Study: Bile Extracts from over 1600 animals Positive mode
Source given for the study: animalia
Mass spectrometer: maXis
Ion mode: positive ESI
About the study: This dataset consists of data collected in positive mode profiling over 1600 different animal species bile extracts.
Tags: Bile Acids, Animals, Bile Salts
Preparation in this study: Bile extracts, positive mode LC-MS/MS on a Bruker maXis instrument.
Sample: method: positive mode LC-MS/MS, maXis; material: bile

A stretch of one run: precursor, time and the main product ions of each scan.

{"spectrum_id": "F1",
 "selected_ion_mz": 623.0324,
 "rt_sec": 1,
 "productMz": [204.976,245.937,269.941,274.928,287.948,289.945,290.929,291.940,311.951,329.959,331.952,333.955,349.965,351.958,352.946,353.956,373.962,391.972,393.970,395.967,413.978,415.972,455.987,457.977,475.997,477.991,478.995,540.005,541.012,558.018,559.022,623.032],
 "intensity": [3.6,4.2,5.7,3.5,4.6,8.7,4.8,3.9,4.9,7.2,12.5,5.8,3.3,9.1,3.6,5.4,3.7,3.5,21.6,4.2,13.7,17.8,18.2,4.7,21.3,41.0,5.4,100.0,10.8,33.0,4.3,91.6]}

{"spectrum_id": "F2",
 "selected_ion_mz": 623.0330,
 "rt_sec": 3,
 "productMz": [125.997,269.941,274.932,287.950,289.948,290.929,291.939,292.926,329.952,331.952,333.955,349.966,351.959,353.956,354.942,373.961,393.971,395.963,411.978,413.975,415.971,455.982,457.983,475.995,477.990,478.991,540.006,541.004,542.019,558.014,559.024,623.032],
 "intensity": [4.7,3.5,3.4,5.7,4.2,4.5,4.4,3.7,4.0,11.0,3.3,4.2,9.2,4.9,3.3,4.7,18.1,3.9,3.9,15.2,13.3,18.6,7.6,20.9,36.2,5.6,100.0,11.6,3.2,28.3,5.3,85.7]}

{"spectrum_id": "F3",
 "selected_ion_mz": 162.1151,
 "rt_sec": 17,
 "productMz": [99.062,102.095,103.006,103.044,103.098,104.043,117.062,162.115],
 "intensity": [3.4,90.2,3.6,100.0,5.1,12.5,4.7,73.0]}

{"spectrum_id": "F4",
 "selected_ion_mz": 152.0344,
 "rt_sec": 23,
 "productMz": [108.090,110.039,110.077,111.014,111.054,124.089,135.039,136.015,136.049,150.071],
 "intensity": [4.4,100.0,5.7,5.0,6.8,5.1,16.0,15.9,5.5,8.9]}

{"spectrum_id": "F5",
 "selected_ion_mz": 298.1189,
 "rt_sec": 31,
 "productMz": [114.067,120.085,124.085,126.065,136.062,137.064,140.042,140.088,150.069,153.042,155.080,166.038,166.077,167.062,176.120,178.063,182.094,184.076,189.071,195.113,203.124,204.119,206.083,208.068,211.044,222.124,238.125,250.130,279.104],
 "intensity": [10.8,14.9,6.8,11.9,17.8,6.8,6.1,9.0,11.7,8.9,7.4,5.5,100.0,35.7,7.4,8.1,11.1,8.1,5.5,9.4,6.5,6.1,6.2,7.5,5.5,8.9,10.8,8.8,6.8]}

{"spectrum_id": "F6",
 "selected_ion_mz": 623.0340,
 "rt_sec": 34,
 "productMz": [125.998,206.969,245.934,254.930,287.946,289.949,289.997,291.940,292.922,311.948,329.962,331.949,332.948,349.959,351.965,352.929,353.954,391.975,393.969,395.975,413.979,415.935,415.972,416.954,455.938,455.990,457.001,457.983,475.993,477.991,478.994,540.007,541.006,542.009,558.014,623.032],
 "intensity": [3.6,3.4,3.9,3.9,6.9,10.1,3.8,6.2,4.4,4.4,4.6,18.5,4.5,6.5,9.4,3.5,5.3,5.6,25.7,6.0,16.4,4.4,20.4,3.3,5.7,27.5,4.2,9.0,24.0,39.3,5.8,100.0,14.4,3.7,33.1,84.8]}

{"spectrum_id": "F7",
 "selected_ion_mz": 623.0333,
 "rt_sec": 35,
 "productMz": [125.995,204.970,245.938,287.946,288.948,289.944,290.933,291.939,292.923,309.952,311.948,329.957,331.959,333.950,351.963,353.951,373.966,391.974,393.892,393.972,395.963,411.971,413.977,415.973,455.987,457.982,475.987,476.994,477.989,478.991,496.001,540.006,541.012,557.935,558.017,623.034],
 "intensity": [5.6,4.1,6.2,6.4,4.4,12.2,6.4,4.8,5.2,5.4,6.9,5.5,14.5,5.6,14.0,5.0,3.8,4.5,4.4,31.5,5.2,5.0,19.5,16.4,25.2,10.1,23.1,4.3,44.2,5.6,5.5,100.0,13.4,4.8,35.9,96.1]}

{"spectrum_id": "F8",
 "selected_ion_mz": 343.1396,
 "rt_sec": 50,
 "productMz": [106.033,107.035,124.043,152.087,175.087,176.094,202.095,233.042,251.050,327.079],
 "intensity": [100.0,8.9,12.8,3.4,29.3,4.0,3.1,3.1,3.2,10.8]}

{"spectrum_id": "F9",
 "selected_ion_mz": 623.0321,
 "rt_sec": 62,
 "productMz": [125.994,245.941,248.985,269.940,287.949,288.934,289.943,290.923,291.938,309.952,311.947,329.956,331.954,333.935,351.959,352.943,353.959,354.945,373.957,393.967,395.966,413.978,415.972,416.955,455.985,457.987,475.992,477.002,477.990,478.980,495.996,540.005,541.007,558.019,559.022,623.032],
 "intensity": [5.4,3.7,3.4,4.3,7.0,3.2,11.5,5.9,4.7,3.9,4.3,5.0,12.6,4.9,9.6,3.6,8.2,3.5,5.5,29.4,4.9,19.7,16.5,4.1,22.1,8.1,27.0,3.4,40.5,5.0,3.3,100.0,20.2,38.1,5.5,88.5]}

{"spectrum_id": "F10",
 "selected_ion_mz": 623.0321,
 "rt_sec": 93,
 "productMz": [125.996,204.976,247.932,248.979,269.938,287.949,289.943,290.930,311.946,329.960,331.950,333.950,349.963,351.960,353.952,373.963,391.974,393.967,395.960,411.976,413.975,415.972,416.958,455.988,457.981,475.995,477.988,478.990,540.004,541.005,558.015,559.020,623.033],
 "intensity": [4.2,4.1,4.1,4.5,8.3,5.8,8.6,5.1,4.1,5.0,15.6,4.2,4.8,11.3,6.1,5.3,4.2,20.1,5.6,3.6,18.7,12.7,4.7,20.7,6.5,24.0,45.9,5.3,99.8,13.1,32.5,4.3,100.0]}

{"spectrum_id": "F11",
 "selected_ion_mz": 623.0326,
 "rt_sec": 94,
 "productMz": [125.995,204.976,269.935,287.950,289.945,290.925,291.942,311.949,329.961,331.955,333.950,349.963,351.962,352.945,353.955,371.965,373.959,393.967,395.969,413.971,415.973,416.958,455.987,457.982,475.992,477.986,478.985,494.003,540.007,541.010,558.015,559.018,623.032],
 "intensity": [4.6,3.2,5.4,3.3,7.8,6.8,3.1,3.5,4.0,12.9,4.0,4.7,11.6,3.7,4.7,3.0,5.4,24.8,3.4,16.0,17.4,3.9,22.1,8.3,23.0,39.4,5.5,3.4,100.0,12.4,33.6,6.1,81.8]}

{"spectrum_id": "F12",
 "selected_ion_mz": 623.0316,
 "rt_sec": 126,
 "productMz": [125.997,269.937,287.947,289.943,290.931,291.940,309.946,311.946,331.952,333.945,351.962,352.944,353.954,373.968,393.970,411.979,413.976,415.969,455.988,457.980,475.993,477.989,478.986,494.006,540.007,541.006,558.016,559.019,623.031],
 "intensity": [3.7,5.3,5.7,6.7,6.3,7.9,5.1,4.2,11.4,5.0,11.3,4.3,6.2,4.4,25.2,3.4,15.1,16.1,19.4,8.1,24.8,39.3,7.2,3.1,100.0,14.5,32.9,4.4,86.5]}

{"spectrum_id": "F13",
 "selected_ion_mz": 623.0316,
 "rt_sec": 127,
 "productMz": [125.995,204.974,247.937,268.989,269.937,274.935,287.945,289.945,290.932,291.939,311.950,329.957,331.955,332.940,333.949,349.960,351.956,353.957,373.967,391.972,393.971,395.963,411.983,413.979,415.971,416.963,455.986,457.982,475.995,477.989,478.987,540.005,541.002,558.016,602.016,623.032],
 "intensity": [5.2,3.6,4.0,4.4,5.9,5.2,6.0,8.6,4.5,4.4,4.4,6.0,14.2,4.7,4.9,3.3,13.4,6.0,4.8,3.7,22.4,4.9,3.7,12.8,14.5,3.7,20.3,5.7,28.6,42.1,5.2,100.0,11.7,37.7,3.6,89.2]}

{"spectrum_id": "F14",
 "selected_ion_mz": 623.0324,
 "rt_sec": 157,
 "productMz": [125.996,204.978,247.935,269.934,274.935,287.947,289.943,290.925,291.939,292.923,311.953,329.964,331.954,333.950,349.965,351.958,352.949,353.960,373.965,393.907,393.971,394.973,395.961,413.977,415.970,455.986,457.981,475.994,477.988,478.976,494.008,540.008,541.002,558.017,559.017,623.031],
 "intensity": [4.4,3.6,3.6,3.8,3.8,4.9,8.4,5.5,6.1,3.9,3.9,5.2,15.7,4.3,3.9,10.3,4.0,5.8,4.3,4.2,28.9,3.7,4.0,18.4,16.0,15.2,6.9,23.0,36.8,4.8,3.7,100.0,11.3,32.0,5.4,85.7]}

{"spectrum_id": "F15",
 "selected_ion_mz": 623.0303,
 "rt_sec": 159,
 "productMz": [125.996,204.977,269.933,274.927,289.942,290.928,291.937,309.954,311.950,329.956,331.950,333.952,349.960,351.960,352.948,353.958,373.961,391.972,393.968,395.958,413.972,414.961,415.969,416.962,455.989,457.983,475.995,477.990,478.986,494.004,540.004,541.001,558.016,559.014,623.033],
 "intensity": [6.3,3.9,4.9,3.7,10.0,3.8,3.7,5.1,3.8,6.0,13.0,4.0,4.0,8.0,4.6,6.2,6.5,4.0,21.0,5.9,12.9,3.6,16.8,3.8,22.6,10.0,23.6,40.1,7.1,3.2,100.0,11.2,34.8,4.6,95.7]}

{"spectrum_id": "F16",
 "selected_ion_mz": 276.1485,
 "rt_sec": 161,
 "productMz": [108.048,122.073,124.090,125.070,156.014,184.073,186.036,186.091,191.073,203.995,204.044,213.116],
 "intensity": [20.0,3.1,37.7,3.1,30.4,5.3,7.3,4.3,3.0,3.8,100.0,18.7]}

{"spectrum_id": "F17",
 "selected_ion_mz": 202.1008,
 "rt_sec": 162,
 "productMz": [117.061,146.064,159.052,160.063,170.072,173.072,175.057,175.089,186.065,187.077,188.078,200.080,202.099],
 "intensity": [4.3,15.8,4.0,9.0,6.1,5.5,3.1,5.7,20.1,100.0,12.0,7.2,89.4]}

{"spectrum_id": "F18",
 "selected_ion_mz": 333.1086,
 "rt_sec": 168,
 "productMz": [130.072,149.058,156.081,168.084,169.084,170.063,170.099,171.109,172.080,180.086,186.092,187.095,194.063,196.036,196.076,197.079,198.090,199.082,200.074,201.077,213.061,214.089,215.081,216.098,217.094,223.091,224.071,225.083,226.101,242.069,243.085,256.056,260.090,261.087,270.076,333.106],
 "intensity": [13.2,10.8,10.8,62.4,16.5,9.1,49.3,9.1,28.1,10.5,58.4,9.4,8.3,8.4,100.0,20.5,13.8,10.6,35.2,16.7,7.0,88.9,7.7,12.5,25.6,9.4,12.5,7.2,8.5,14.8,10.5,14.2,20.6,8.8,7.7,7.1]}

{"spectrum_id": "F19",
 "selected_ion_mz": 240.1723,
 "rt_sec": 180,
 "productMz": [95.089,114.071,180.143,181.080,182.079,182.120,195.093,196.095,208.147,223.036,223.087,224.093,240.172],
 "intensity": [5.9,5.1,5.3,60.0,8.5,4.8,60.3,6.7,13.8,4.7,100.0,9.6,13.4]}

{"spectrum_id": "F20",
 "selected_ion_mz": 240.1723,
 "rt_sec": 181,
 "productMz": [95.090,114.068,120.084,121.074,127.117,137.108,145.062,180.151,181.077,182.081,182.127,195.093,196.096,196.149,208.147,209.148,221.070,223.088,224.090,240.172],
 "intensity": [6.7,5.7,6.0,3.3,3.5,5.9,3.3,3.5,48.5,7.5,9.3,47.5,9.6,3.1,14.6,6.2,3.4,100.0,16.9,21.0]}

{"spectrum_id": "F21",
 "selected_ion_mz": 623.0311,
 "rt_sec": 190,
 "productMz": [125.995,245.938,269.938,287.949,289.946,290.930,291.939,309.950,329.954,331.954,333.950,351.959,353.936,353.958,371.969,373.960,391.972,393.971,395.964,411.988,413.978,414.960,415.972,455.984,457.986,475.994,477.994,478.989,540.006,541.007,558.015,559.024,623.031],
 "intensity": [4.7,3.3,4.6,5.8,5.2,3.7,4.8,4.2,3.5,13.7,5.0,10.1,3.9,4.5,3.5,4.4,4.2,22.8,4.4,3.3,16.3,3.3,18.8,23.3,8.4,24.7,36.7,5.2,100.0,11.6,30.4,3.6,92.1]}

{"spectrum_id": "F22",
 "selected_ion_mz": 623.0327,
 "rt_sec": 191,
 "productMz": [125.995,245.942,269.937,287.950,289.939,290.925,291.940,292.923,329.960,331.953,333.945,349.968,351.958,352.947,353.955,354.937,371.965,373.962,391.979,393.968,395.963,413.977,414.957,415.975,455.988,456.990,457.983,475.993,477.990,478.978,540.005,541.008,558.017,559.021,623.032],
 "intensity": [5.7,3.2,5.4,5.4,6.0,3.6,4.7,3.2,4.8,13.1,3.4,3.3,8.5,6.3,5.1,3.2,3.2,6.7,3.4,22.4,4.8,15.9,3.7,16.7,20.1,3.7,5.7,21.7,40.7,5.7,100.0,11.8,33.7,4.5,91.0]}

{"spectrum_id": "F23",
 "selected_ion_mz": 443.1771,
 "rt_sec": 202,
 "productMz": [104.114,105.076,110.101,114.057,114.075,136.086,137.088,145.100,149.136,151.080,163.114,167.091,184.070,185.069,199.111,201.136,221.136,222.162,223.152,225.095,225.128,226.117,229.166,237.126,245.109,254.099,261.077,344.197,344.260,345.264,358.116,362.187,362.269,363.267,364.253,374.107],
 "intensity": [10.1,8.0,10.5,10.2,11.2,7.4,7.1,15.9,7.5,8.5,7.7,9.1,35.0,7.7,7.6,7.6,9.8,8.3,9.0,8.2,9.0,10.8,8.8,8.4,7.9,11.2,7.2,11.7,27.6,16.0,10.0,9.4,100.0,21.6,8.7,7.2]}

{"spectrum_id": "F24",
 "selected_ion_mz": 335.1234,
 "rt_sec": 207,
 "productMz": [114.069,149.091,160.076,161.105,162.058,164.067,174.095,187.090,188.073,189.078,198.091,201.078,201.102,202.085,214.080,228.101,229.100,230.074,230.097,240.073,241.127,243.107,244.078,248.987,255.062,255.083,257.098,258.055,266.994,271.105,272.057,272.096,272.120,273.124,276.115,303.107],
 "intensity": [14.1,12.3,21.0,8.5,55.1,11.7,11.1,14.0,34.9,8.8,10.6,13.4,14.5,24.7,9.4,10.5,100.0,12.1,14.3,9.5,10.5,23.1,8.6,20.8,9.1,10.5,13.5,8.2,8.6,29.7,12.7,16.9,10.4,9.8,8.6,9.1]}

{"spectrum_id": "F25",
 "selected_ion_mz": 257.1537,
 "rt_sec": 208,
 "productMz": [105.074,108.014,117.072,121.105,123.083,126.026,127.025,128.022,129.073,131.087,135.120,145.105,147.116,157.103,159.119,171.118,173.136,175.118,177.133,181.099,187.144,195.094,197.136,209.134,211.149,215.186,223.091,228.112,251.182],
 "intensity": [5.3,9.4,4.1,5.1,5.7,100.0,3.2,7.4,3.3,4.8,5.2,4.9,4.4,6.8,7.2,4.5,4.5,3.4,7.0,3.5,3.1,3.4,3.8,4.5,3.2,3.4,6.4,5.2,7.4]}

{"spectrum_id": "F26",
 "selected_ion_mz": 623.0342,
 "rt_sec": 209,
 "productMz": [125.991,245.937,269.938,287.949,289.945,290.932,291.942,292.930,331.955,333.947,349.966,351.959,352.945,353.948,373.961,391.973,393.972,395.970,413.973,415.973,455.985,457.979,460.252,475.992,477.988,478.264,478.993,494.004,496.270,540.004,541.010,558.017,559.016,603.276,621.292,623.032],
 "intensity": [4.6,4.0,4.7,6.4,8.5,3.6,4.1,3.9,13.2,3.9,4.1,11.3,3.9,4.7,3.9,4.3,24.2,5.7,14.2,14.9,19.6,7.3,6.4,22.0,36.2,9.7,7.0,3.8,8.5,100.0,12.3,33.6,4.2,7.0,14.3,87.0]}

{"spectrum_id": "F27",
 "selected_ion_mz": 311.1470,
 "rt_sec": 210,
 "productMz": [107.090,114.071,117.047,126.022,131.088,149.027,149.103,164.091,166.060,179.153,185.070,190.138,191.107,195.119,206.168,220.976,227.092,241.193,251.044,252.044,252.137,252.171,253.094,253.171,262.158,267.140,278.150,280.089,280.165,281.169,293.114,294.181,295.106,295.133,296.186,309.190],
 "intensity": [6.6,23.3,5.2,11.5,12.8,6.4,9.1,7.9,7.5,5.4,6.1,5.3,5.3,5.8,5.8,5.7,8.4,8.2,42.5,10.4,6.1,12.6,6.1,5.6,10.3,5.6,6.1,5.4,100.0,16.6,5.1,8.7,8.9,11.4,6.1,6.9]}

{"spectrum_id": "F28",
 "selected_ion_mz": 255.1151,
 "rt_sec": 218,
 "productMz": [95.091,96.052,96.075,97.089,98.980,114.067,137.071,145.052,146.063,165.070,172.071,180.075,181.079,181.113,182.085,188.069,193.037,194.048,194.095,195.090,196.093,196.147,202.113,204.107,209.070,209.122,219.071,223.029,223.087,224.085,224.102,224.188,227.107,237.107,255.117],
 "intensity": [8.5,5.1,4.7,4.8,5.3,7.3,4.9,5.7,4.8,5.5,5.2,6.1,49.5,6.5,6.7,6.5,5.9,4.7,5.8,37.8,12.9,5.8,5.0,15.9,8.5,5.4,5.2,11.1,100.0,9.0,8.1,5.6,4.7,5.1,17.5]}

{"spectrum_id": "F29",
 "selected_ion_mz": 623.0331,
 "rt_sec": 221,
 "productMz": [125.997,204.978,245.938,269.939,287.947,289.942,290.928,291.936,329.957,331.954,333.951,351.962,352.946,353.960,371.970,373.968,391.976,393.970,395.969,413.975,415.971,416.965,455.987,457.985,475.995,477.989,478.984,540.006,541.010,558.019,559.012,623.032],
 "intensity": [3.5,4.1,3.4,4.5,5.4,9.7,3.9,4.1,5.2,14.9,4.8,10.9,3.7,6.6,3.7,4.4,4.5,24.1,5.1,17.9,14.4,3.6,19.4,6.9,22.4,41.6,5.4,98.9,14.7,32.9,4.1,100.0]}

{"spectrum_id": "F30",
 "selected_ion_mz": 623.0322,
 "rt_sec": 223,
 "productMz": [269.942,287.950,289.941,290.932,291.940,311.949,331.955,333.945,351.962,353.953,373.965,391.975,393.970,395.965,413.976,415.973,455.987,457.985,475.993,477.988,478.982,540.006,541.005,558.018,559.019,623.030],
 "intensity": [4.7,4.5,5.4,5.1,5.5,3.7,11.6,3.7,8.6,4.7,5.3,3.7,21.8,4.3,16.1,13.3,19.5,6.0,21.5,34.7,5.8,100.0,12.2,34.5,3.4,91.2]}
